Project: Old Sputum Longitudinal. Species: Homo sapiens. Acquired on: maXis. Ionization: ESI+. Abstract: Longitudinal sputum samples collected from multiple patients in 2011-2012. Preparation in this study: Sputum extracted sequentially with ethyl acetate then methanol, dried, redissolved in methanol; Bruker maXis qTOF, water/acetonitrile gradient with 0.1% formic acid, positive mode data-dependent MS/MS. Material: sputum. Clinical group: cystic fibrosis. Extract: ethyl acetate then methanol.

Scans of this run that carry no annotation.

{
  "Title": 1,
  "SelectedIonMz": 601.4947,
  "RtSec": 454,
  "masses": [194.9908, 198.9811, 215.1421, 221.0714, 244.1344, 267.0862, 275.1797, 279.0880, 292.1432, 300.2842, 325.2053, 345.1453, 363.2640, 369.1412, 389.2466, 513.8369, 531.3495, 543.3759],
  "heights": [999, 354, 388, 348, 388, 508, 405, 554, 463, 382, 371, 445, 559, 588, 502, 377, 405, 480]
}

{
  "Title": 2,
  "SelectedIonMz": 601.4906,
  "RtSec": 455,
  "masses": [178.9998, 194.9934, 197.0018, 213.0041, 228.1438, 263.0941, 267.0844, 281.1042, 289.1414, 289.2057, 292.1494, 311.1632, 312.1607, 315.1063, 447.2871, 453.8497, 543.3633, 599.4003],
  "heights": [784, 999, 429, 513, 340, 340, 434, 345, 345, 350, 727, 361, 340, 497, 408, 350, 398, 392]
}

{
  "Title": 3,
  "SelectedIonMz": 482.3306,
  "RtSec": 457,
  "masses": [197.0733, 227.0201, 228.0206, 229.0191, 236.1231, 259.1141, 266.1752, 276.1233, 283.2580, 303.1990, 354.2640, 395.3109, 441.2954, 441.8003, 461.3240, 462.3306, 480.3960, 482.3303],
  "heights": [387, 813, 607, 512, 567, 361, 311, 552, 361, 321, 316, 522, 999, 321, 472, 537, 407, 552]
}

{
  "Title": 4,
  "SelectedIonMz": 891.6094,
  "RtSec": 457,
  "masses": [169.0506, 378.2328, 394.7612, 412.6770, 413.2645, 421.2534, 425.0755, 441.2938, 442.2945, 469.3182, 473.2883, 474.2897, 475.2862, 477.3909, 494.3627, 495.3533, 540.0031, 889.6165],
  "heights": [102, 92, 104, 95, 136, 104, 92, 999, 269, 153, 778, 441, 262, 95, 107, 95, 109, 112]
}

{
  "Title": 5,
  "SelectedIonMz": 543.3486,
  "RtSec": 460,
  "masses": [121.0110, 133.0542, 176.9836, 225.0726, 276.2599, 321.9164, 374.3699, 379.2056, 396.1301, 400.7368, 419.3360, 441.2986, 461.3101, 483.3164, 499.3209, 500.3217, 501.9417, 525.4924],
  "heights": [448, 497, 605, 733, 363, 394, 515, 987, 357, 388, 490, 551, 394, 442, 999, 944, 363, 424]
}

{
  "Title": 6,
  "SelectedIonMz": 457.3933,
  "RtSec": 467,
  "masses": [137.0023, 146.9176, 152.9961, 153.0478, 156.1673, 168.9731, 200.1960, 208.1035, 208.1293, 267.1728, 269.0981, 277.1834, 283.2564, 284.2669, 285.0121, 312.6953, 313.2073, 455.3237],
  "heights": [517, 517, 552, 999, 491, 526, 736, 543, 614, 500, 517, 587, 929, 605, 561, 990, 535, 955]
}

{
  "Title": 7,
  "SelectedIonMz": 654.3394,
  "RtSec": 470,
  "masses": [149.0533, 267.1135, 323.1853, 349.2093, 350.2112, 364.1863, 407.3011, 415.1726, 415.8260, 420.2371, 433.1949, 494.3799, 495.8850, 525.1676, 581.2432, 582.2511, 637.3077, 638.3054],
  "heights": [252, 273, 433, 470, 242, 228, 324, 273, 232, 283, 348, 256, 239, 239, 999, 450, 665, 290]
}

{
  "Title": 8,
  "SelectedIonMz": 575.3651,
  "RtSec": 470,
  "masses": [174.1406, 237.1078, 260.2267, 276.1873, 303.2027, 310.7002, 320.2090, 337.1604, 345.2083, 348.2090, 361.2031, 377.7225, 433.2487, 435.8200, 461.9686, 474.2794, 495.2163, 513.3315],
  "heights": [644, 551, 588, 663, 999, 570, 570, 831, 588, 551, 952, 607, 598, 579, 579, 607, 644, 850]
}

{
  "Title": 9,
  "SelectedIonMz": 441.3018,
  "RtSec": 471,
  "masses": [61.0480, 109.0655, 109.9684, 127.0600, 137.0962, 152.0575, 167.0518, 179.0476, 181.0429, 223.0941, 251.0498, 266.3150, 274.9818, 284.1865, 312.8256, 315.1568, 316.1562, 433.2819],
  "heights": [414, 507, 476, 453, 507, 531, 500, 515, 999, 578, 484, 492, 429, 445, 453, 703, 632, 453]
}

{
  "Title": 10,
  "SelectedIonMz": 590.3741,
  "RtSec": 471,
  "masses": [150.1239, 161.1291, 223.0892, 234.1416, 265.1053, 279.1678, 280.1475, 298.3093, 301.6891, 323.2459, 435.8159, 466.3063, 497.8763, 529.3242, 531.3429, 534.3318, 588.3552, 590.3686],
  "heights": [349, 338, 453, 448, 359, 448, 323, 328, 343, 349, 609, 343, 349, 328, 437, 338, 692, 999]
}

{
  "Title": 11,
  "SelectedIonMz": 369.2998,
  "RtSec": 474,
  "masses": [95.0840, 96.0800, 133.0795, 142.9321, 161.0886, 166.9850, 170.0144, 200.1419, 206.9284, 215.9775, 219.1263, 255.1296, 257.1100, 267.0394, 284.2803, 315.1911, 334.9683, 347.2184],
  "heights": [810, 850, 783, 715, 864, 945, 729, 999, 729, 743, 715, 729, 769, 810, 743, 864, 810, 864]
}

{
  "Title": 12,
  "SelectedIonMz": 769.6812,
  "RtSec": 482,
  "masses": [177.0857, 186.0825, 293.1372, 293.1611, 335.2134, 336.2183, 375.7263, 434.7245, 441.2940, 455.3128, 456.3132, 457.3134, 474.2841, 475.3907, 534.8544, 693.4731, 766.4296, 769.6744],
  "heights": [380, 427, 479, 500, 848, 489, 395, 354, 531, 879, 525, 338, 338, 510, 411, 359, 411, 999]
}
